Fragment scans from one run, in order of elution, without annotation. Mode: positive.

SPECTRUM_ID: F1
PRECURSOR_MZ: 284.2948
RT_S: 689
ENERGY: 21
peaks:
284.0561; 12
284.2946; 1000

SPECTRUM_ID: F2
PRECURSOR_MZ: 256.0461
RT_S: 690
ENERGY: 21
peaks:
88.0757; 89
125.1072; 124
194.0093; 701
256.0461; 1000

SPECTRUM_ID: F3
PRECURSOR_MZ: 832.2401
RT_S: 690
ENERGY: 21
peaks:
151.9146; 56
195.7729; 59
221.0850; 96
230.0235; 58
239.0950; 99
281.0514; 174
299.0624; 178
317.8210; 62
355.0696; 625
415.0381; 78
429.0888; 116
620.6796; 61
771.8458; 63
832.2392; 1000

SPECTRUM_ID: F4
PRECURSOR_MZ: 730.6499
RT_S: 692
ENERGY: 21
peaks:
85.1191; 436
94.0305; 455
161.0002; 419
165.9355; 398
184.0742; 592
234.8016; 527
511.4129; 437
669.1730; 465
730.6459; 1000

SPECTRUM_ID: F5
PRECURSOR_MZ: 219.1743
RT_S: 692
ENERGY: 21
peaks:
124.1202; 19
128.9304; 19
152.9666; 20
211.8215; 19
219.1741; 1000

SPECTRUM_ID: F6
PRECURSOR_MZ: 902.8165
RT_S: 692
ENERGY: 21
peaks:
295.9207; 97
347.0636; 113
399.7665; 109
717.6700; 151
902.8259; 1000

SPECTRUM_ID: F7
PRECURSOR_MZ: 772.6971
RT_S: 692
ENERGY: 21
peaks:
102.1276; 1000
141.9882; 129
158.8325; 160
184.0734; 230
198.1508; 166
221.0840; 234
233.0479; 133
317.6638; 139
724.2789; 135

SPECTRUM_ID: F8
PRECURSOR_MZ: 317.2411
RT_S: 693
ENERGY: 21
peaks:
99.9951; 108
102.1276; 1000
169.1973; 108
299.1622; 119

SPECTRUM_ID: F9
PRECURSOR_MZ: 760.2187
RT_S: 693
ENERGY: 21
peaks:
80.9478; 55
88.1123; 76
149.0457; 46
158.9640; 50
167.0558; 49
184.0733; 1000
188.0448; 47
221.0855; 45
281.0518; 85
299.0621; 140
314.3792; 44
355.0708; 52
356.0678; 61
357.0688; 58
359.0304; 53
361.0267; 52
417.0357; 79
429.0892; 53
430.0900; 47
431.0872; 65
433.9045; 46
488.8696; 63
505.1073; 80
526.0905; 54
745.1634; 47
760.2209; 867

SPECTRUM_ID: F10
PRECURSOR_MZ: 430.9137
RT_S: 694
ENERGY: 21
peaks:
54.9995; 44
60.0808; 117
64.9775; 135
158.9640; 1000
282.0433; 34
294.9398; 33
334.3596; 36
430.9148; 195

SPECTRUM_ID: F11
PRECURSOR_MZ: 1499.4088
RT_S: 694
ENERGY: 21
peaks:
184.1635; 52
221.0844; 139
225.0432; 100
239.0951; 104
281.0507; 97
282.0527; 49
295.1036; 71
299.0622; 179
355.0702; 161
356.0721; 113
359.0285; 137
415.0370; 88
429.0882; 127
906.7787; 50
1078.1500; 54
1279.0940; 49
1354.7178; 52
1440.1199; 54
1499.4100; 1000

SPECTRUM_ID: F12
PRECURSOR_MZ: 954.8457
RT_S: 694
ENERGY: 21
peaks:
102.1278; 1000
184.0736; 238
213.2463; 83
518.7604; 85
565.3857; 106
651.0832; 98
675.3328; 113

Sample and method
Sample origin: Homo sapiens; human cytomegalovirus
Mass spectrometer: Thermo Orbitrap Exploris 240
Time: 72 hours post infection
Treatment: HCMV infection with vehicle (water)
Strain: primary human foreskin fibroblasts (HFF)
Method: positive mode, reversed phase C18
Material: cultured primary fibroblast cells
Sample: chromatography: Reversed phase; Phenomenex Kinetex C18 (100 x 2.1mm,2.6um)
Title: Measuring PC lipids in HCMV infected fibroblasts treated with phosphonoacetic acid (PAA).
